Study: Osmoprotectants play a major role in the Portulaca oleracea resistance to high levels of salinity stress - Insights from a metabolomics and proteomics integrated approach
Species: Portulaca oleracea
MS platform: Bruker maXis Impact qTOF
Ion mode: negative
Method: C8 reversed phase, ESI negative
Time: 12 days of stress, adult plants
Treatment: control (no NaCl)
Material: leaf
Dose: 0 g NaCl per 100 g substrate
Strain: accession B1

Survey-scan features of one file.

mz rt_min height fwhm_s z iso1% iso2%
622.4 2.91 1.1e3 5 - - -
689.4 2.93 1.2e3 7 - - -
621.4 2.95 3.4e3 7 - - -
316.9 3.56 1.3e3 48 - - -
951.5 3.84 2.9e3 9 - - -
952.5 3.86 2.1e3 9 - - -
953.5 3.89 1.3e3 7 - - -
316.9 3.97 1.2e3 62 - - -
806.6 5.04 1.2e3 8 - - -
888.7 5.14 1.3e3 9 - - -
316.9 5.47 1.4e3 43 - - -
937.5 5.88 5.1e3 11 - - -
939.5 5.88 1.8e3 12 - - -
1005.5 5.90 1.8e3 12 1 62 -
938.5 5.90 4.2e3 11 - - -
